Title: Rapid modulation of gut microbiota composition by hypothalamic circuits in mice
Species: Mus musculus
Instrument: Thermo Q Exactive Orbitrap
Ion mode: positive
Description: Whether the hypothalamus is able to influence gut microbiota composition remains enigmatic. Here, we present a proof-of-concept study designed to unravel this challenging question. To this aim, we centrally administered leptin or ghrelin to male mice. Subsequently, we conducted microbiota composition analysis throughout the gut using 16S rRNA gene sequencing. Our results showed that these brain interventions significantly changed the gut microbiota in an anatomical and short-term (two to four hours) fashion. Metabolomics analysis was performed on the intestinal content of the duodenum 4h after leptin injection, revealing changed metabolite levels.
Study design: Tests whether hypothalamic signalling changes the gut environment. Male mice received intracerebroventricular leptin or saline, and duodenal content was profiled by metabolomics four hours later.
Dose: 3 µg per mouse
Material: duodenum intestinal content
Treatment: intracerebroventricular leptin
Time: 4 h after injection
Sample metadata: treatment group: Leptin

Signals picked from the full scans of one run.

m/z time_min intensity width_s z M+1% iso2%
235.074 2.36 4.6e4 20 - - -
515.284 2.36 4.3e4 16 - - -
258.145 2.42 9.8e5 13 1 11 -
484.276 2.42 2.0e5 13 - - -
376.218 2.42 1.7e5 13 - - -
442.265 2.42 1.6e5 30 - - -
812.543 2.42 1.5e5 13 1 48 -
486.292 2.42 1.4e5 20 - - -
814.558 2.42 8.5e4 16 - - -
359.236 2.42 7.4e4 10 - - -
583.290 2.42 5.7e4 16 - - -
155.081 2.42 3.2e4 46 - - -
359.192 2.47 5.0e5 13 1 16 -
180.088 2.47 2.6e5 13 - - -
161.092 2.47 2.4e5 16 - - -
564.358 2.47 7.0e4 26 - - -
287.160 2.47 5.1e4 13 - - -
463.221 2.47 4.6e4 13 - - -
123.085 2.53 9.4e5 13 - - -
256.129 2.53 4.3e5 13 - - -
185.092 2.53 1.4e5 16 - - -
593.442 2.53 1.2e5 16 2 64 -
232.129 2.53 7.9e4 16 - - -
573.357 2.53 6.8e4 16 - - -
327.166 2.53 6.5e4 13 - - -
589.300 2.53 4.8e4 23 - - -
147.076 2.58 1.1e6 13 - - -
529.294 2.58 8.0e5 13 1 31 -
118.086 2.58 5.8e5 30 - - -
788.543 2.58 4.9e5 16 1 42 -
129.066 2.58 4.4e5 13 - - -
484.313 2.58 3.7e5 13 1 24 -
524.344 2.58 3.5e5 13 - - -
146.027 2.58 3.1e5 16 - - -
790.558 2.58 3.0e5 16 1 45 22
321.111 2.58 2.6e5 10 - - -
742.537 2.58 2.3e5 16 1 52 -
770.569 2.58 2.2e5 16 1 42 -
377.191 2.58 2.1e5 10 - - -
431.249 2.58 2.0e5 13 1 20 -
540.338 2.58 1.3e5 30 - - -
84.044 2.58 1.0e5 256 - - -
103.955 2.58 7.2e4 66 - - -
579.426 2.58 7.1e4 13 2 69 -
337.272 2.58 6.9e4 26 - - -
768.551 2.58 5.9e4 16 - - -
88.112 2.58 4.6e4 112 - - -
95.056 2.58 4.5e4 119 - - -
435.223 2.58 3.3e4 16 - - -
126.066 2.58 3.3e4 66 - - -
403.218 2.64 1.2e6 10 1 18 -
512.308 2.64 5.6e5 13 - - -
189.087 2.64 5.5e5 10 - - -
371.228 2.64 4.2e5 26 1 18 -
276.101 2.64 2.9e5 20 - - -
83.040 2.64 2.6e5 69 - - -
769.481 2.64 2.0e5 13 - - -
411.260 2.64 1.9e5 16 1 18 -
513.298 2.64 1.8e5 23 1 44 -
226.143 2.64 1.8e5 13 - - -
534.309 2.64 1.7e5 13 1 25 -
207.057 2.64 1.5e5 13 - - -
420.245 2.64 1.4e5 13 - - -
375.169 2.64 1.4e5 13 - - -
114.055 2.64 1.3e5 13 - - -
173.085 2.64 1.3e5 13 - - -
318.165 2.64 1.0e5 13 - - -
744.552 2.64 1.0e5 20 - - -
284.160 2.64 1.0e5 16 - - -
118.068 2.64 9.6e4 16 - - -
387.223 2.64 9.3e4 20 - - -
401.239 2.64 9.0e4 16 - - -
240.144 2.64 8.9e4 10 - - -
429.234 2.64 8.4e4 13 - - -
82.053 2.64 8.3e4 198 - - -
397.244 2.64 6.7e4 36 - - -
472.276 2.64 3.9e4 33 - - -
474.255 2.64 3.7e4 26 - - -
443.269 2.64 3.6e4 23 - - -
83.046 2.64 3.6e4 56 - - -
786.526 2.64 3.6e4 13 - - -
498.288 2.69 1.0e6 20 1 30 -
150.077 2.69 2.1e5 16 - - -
340.259 2.69 1.3e5 13 - - -
389.185 2.69 8.0e4 13 - - -
643.348 2.69 6.8e4 13 - - -
191.118 2.69 5.6e4 13 - - -
142.086 2.69 5.4e4 23 - - -
263.085 2.69 5.3e4 13 - - -
666.385 2.69 5.0e4 33 - - -
147.984 2.69 4.3e4 66 - - -
416.213 2.75 1.3e6 13 1 17 -
433.241 2.75 5.0e5 16 1 17 -
152.054 2.75 3.0e5 13 - - -
746.569 2.75 2.3e5 23 1 50 -
448.305 2.75 1.6e5 10 - - -
132.048 2.75 1.6e5 13 - - -
430.295 2.75 1.5e5 13 - - -
412.284 2.75 1.2e5 13 - - -
532.294 2.75 1.1e5 13 - - -
346.197 2.75 7.8e4 30 - - -
488.271 2.75 5.4e4 16 - - -
628.405 2.75 5.0e4 13 - - -
176.113 2.75 3.8e4 66 - - -
83.068 2.75 3.6e4 30 - - -
209.138 2.75 3.3e4 63 - - -
498.324 2.80 6.5e5 13 1 33 -
130.050 2.80 2.8e5 20 - - -
718.537 2.80 2.4e5 20 1 44 11
335.212 2.80 2.1e5 13 - - -
81.047 2.80 2.0e5 63 - - -
300.192 2.80 1.5e5 23 1 13 -
447.259 2.80 1.4e5 13 - - -
171.113 2.80 1.3e5 13 - - -
145.031 2.80 1.3e5 20 - - -
294.206 2.80 1.2e5 16 - - -
350.170 2.80 1.0e5 13 - - -
245.095 2.80 9.9e4 13 - - -
608.385 2.80 5.2e4 16 - - -
92.037 2.80 4.7e4 119 - - -
83.069 2.80 4.3e4 33 - - -
229.118 2.86 1.3e6 23 1 9 -
184.060 2.86 8.3e5 20 1 8 -
408.292 2.86 5.0e5 13 - - -
189.123 2.86 4.3e5 16 - - -
201.123 2.86 3.3e5 13 - - -
83.081 2.86 2.0e5 56 - - -
615.455 2.86 1.7e5 13 2 65 -
162.115 2.86 1.6e5 13 - - -
627.368 2.86 1.6e5 20 1 30 -
144.138 2.86 1.4e5 16 - - -
659.339 2.86 1.4e5 13 - - -
510.328 2.86 1.4e5 20 - - -
518.282 2.86 1.3e5 13 - - -
175.107 2.86 1.2e5 13 - - -
316.186 2.86 1.2e5 20 - - -
162.043 2.86 7.5e4 13 - - -
467.250 2.86 6.8e4 30 - - -
388.207 2.86 6.1e4 26 - - -
171.076 2.86 5.4e4 23 - - -
166.050 2.86 4.9e4 17 - - -
225.098 2.86 4.6e4 82 - - -
71.060 2.86 3.7e4 53 - - -
70.065 2.86 3.4e4 39 - - -
482.293 2.91 1.2e6 17 1 29 -
330.202 2.91 9.4e5 13 - - -
326.134 2.91 7.0e5 13 - - -
84.057 2.91 5.8e5 33 - - -
290.116 2.91 5.5e5 13 - - -
83.058 2.91 4.6e5 42 - - -
661.355 2.91 4.5e5 13 1 32 -
675.333 2.91 3.7e5 13 1 33 -
212.091 2.91 3.1e5 17 1 8 -
428.250 2.91 2.8e5 20 1 24 -
116.053 2.91 2.5e5 13 - - -
165.062 2.91 2.2e5 13 - - -
163.056 2.91 2.1e5 20 - - -
114.037 2.91 1.9e5 13 - - -
203.102 2.91 1.8e5 16 - - -
325.212 2.91 1.6e5 13 - - -
122.027 2.91 1.4e5 16 - - -
431.231 2.91 1.0e5 17 - - -
465.285 2.91 9.5e4 16 - - -
122.060 2.91 9.1e4 13 - - -
403.200 2.91 8.9e4 26 - - -
264.053 2.91 8.9e4 17 - - -
679.340 2.91 5.7e4 13 - - -
358.196 2.91 3.2e4 13 - - -
146.117 2.91 3.2e4 46 - - -
500.248 2.97 3.7e5 16 1 28 -
382.440 2.97 3.3e5 10 - - -
371.192 2.97 2.0e5 13 - - -
504.278 2.97 9.7e4 13 - - -
601.439 2.97 8.2e4 13 - - -
243.134 2.97 5.9e4 49 - - -
569.365 2.97 4.8e4 26 - - -
130.109 2.97 4.2e4 82 - - -
83.070 2.97 3.3e4 16 - - -
84.081 3.02 1.2e6 109 - - -
272.160 3.02 8.4e5 13 1 11 -
118.086 3.02 4.9e5 29 - - -
233.113 3.02 4.2e5 13 - - -
210.149 3.02 3.5e5 17 - - -
343.197 3.02 3.3e5 17 - - -
317.189 3.02 2.2e5 13 - - -
120.065 3.02 1.4e5 26 - - -
108.081 3.02 5.7e4 30 - - -
488.252 3.02 4.6e4 20 - - -
329.182 3.02 3.6e4 23 - - -
496.272 3.08 8.4e5 23 1 22 -
215.102 3.08 7.7e5 16 1 8 -
84.057 3.08 7.5e5 16 - - -
198.076 3.08 2.9e5 20 - - -
458.260 3.08 1.1e5 10 - - -
514.283 3.13 8.7e5 23 1 35 -
83.081 3.13 8.5e5 13 - - -
102.091 3.13 7.4e5 125 - - -
83.040 3.13 2.9e5 23 - - -
101.071 3.13 1.1e5 16 - - -
134.095 3.19 1.4e6 13 - - -
